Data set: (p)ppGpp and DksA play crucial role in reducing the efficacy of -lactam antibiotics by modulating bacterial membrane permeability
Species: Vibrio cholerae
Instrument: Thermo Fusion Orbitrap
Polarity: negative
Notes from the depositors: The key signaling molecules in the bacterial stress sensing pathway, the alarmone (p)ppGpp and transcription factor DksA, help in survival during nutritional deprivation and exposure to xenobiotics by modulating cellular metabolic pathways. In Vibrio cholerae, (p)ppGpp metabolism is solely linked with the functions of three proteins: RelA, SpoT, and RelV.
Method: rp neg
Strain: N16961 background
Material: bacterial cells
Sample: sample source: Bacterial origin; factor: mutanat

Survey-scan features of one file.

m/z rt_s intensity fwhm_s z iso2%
329.007 495 6.0e3 18 - -
286.976 495 5.0e3 12 - -
121.944 497 3.3e4 257 - -
208.937 497 1.4e4 220 - -
302.991 497 9.7e3 28 - -
486.903 497 9.4e3 92 - -
257.005 497 9.3e3 55 - -
230.989 497 9.3e3 25 - -
193.009 497 8.0e3 80 - -
178.994 497 6.3e3 12 - -
309.997 501 2.9e4 27 - -
170.987 501 1.4e4 50 - -
168.030 501 8.7e3 9 - -
237.036 501 7.7e3 48 - -
393.894 501 7.2e3 101 - -
368.019 501 5.8e3 14 - -
444.891 501 5.6e3 41 - -
208.984 503 2.0e4 25 - -
261.017 503 1.1e4 28 - -
282.978 503 1.1e4 14 - -
277.995 503 1.1e4 41 - -
325.988 503 8.3e3 21 - -
589.843 503 5.4e3 27 - -
206.989 504 3.6e4 16 - -
224.996 504 3.5e4 41 - -
145.087 504 3.5e4 14 - -
293.007 504 3.3e4 23 - -
304.987 504 3.2e4 48 - -
268.985 504 2.8e4 32 - -
204.989 504 2.2e4 37 - -
255.026 504 2.0e4 53 - -
243.124 504 1.3e4 7 - -
361.013 504 8.9e3 43 - -
269.006 504 8.8e3 66 - -
172.868 504 8.1e3 83 - -
372.902 504 7.7e3 71 - -
277.008 504 7.5e3 25 - -
283.021 504 6.5e3 44 - -
319.003 506 2.6e4 60 - -
325.906 506 1.2e4 129 - -
90.995 506 9.5e3 21 - -
315.878 506 8.9e3 20 - -
201.906 506 8.7e3 50 - -
284.925 506 8.2e3 25 - -
159.103 506 7.4e3 149 - -
422.991 506 7.2e3 28 - -
364.988 506 6.8e3 27 - -
227.967 506 6.6e3 90 - -
236.999 506 5.9e3 9 - -
350.928 508 1.8e4 176 - -
354.003 508 1.1e4 39 - -
178.949 508 9.3e3 135 - -
299.033 508 9.0e3 11 - -
269.042 508 5.7e3 12 - -
164.927 510 2.8e4 312 - -
463.896 510 1.6e4 133 - -
301.012 510 1.5e4 78 - -
381.019 510 1.5e4 57 - -
334.998 510 1.4e4 74 - -
352.988 510 1.3e4 55 - -
205.009 510 1.3e4 69 - -
272.981 510 1.3e4 23 - -
233.155 510 1.2e4 301 - -
282.941 510 9.0e3 122 - -
154.992 510 8.0e3 18 - -
479.869 510 7.6e3 103 - -
508.877 510 7.4e3 76 - -
447.919 510 7.2e3 51 - -
187.934 510 7.2e3 9 - -
274.996 511 2.2e4 35 - -
360.239 511 2.0e4 11 - -
391.897 511 1.9e4 131 - -
186.999 511 1.5e4 57 - -
300.902 511 1.4e4 121 - -
113.926 511 8.4e3 55 - -
346.997 511 8.1e3 62 - -
146.983 511 7.7e3 25 - -
242.990 511 7.5e3 20 - -
343.002 511 5.9e3 20 - -
395.909 513 2.5e4 144 - -
307.003 513 2.1e4 53 - -
537.901 513 1.9e4 96 - -
160.976 513 1.6e4 241 - -
316.875 513 8.8e3 83 - -
357.995 513 7.4e3 25 - -
377.024 513 6.8e3 12 - -
598.854 513 5.3e3 9 - -
306.982 515 3.3e4 9 - -
286.976 515 2.4e4 27 - -
333.018 515 2.1e4 64 - -
365.025 515 1.8e4 52 - -
447.130 515 1.8e4 7 - -
531.884 515 1.4e4 122 - -
287.033 515 1.4e4 78 - -
233.004 515 1.3e4 32 - -
599.871 515 1.1e4 50 - -
459.011 515 7.4e3 9 - -
300.992 517 3.4e4 25 - -
190.994 517 2.4e4 36 - -
271.001 517 2.3e4 82 - -
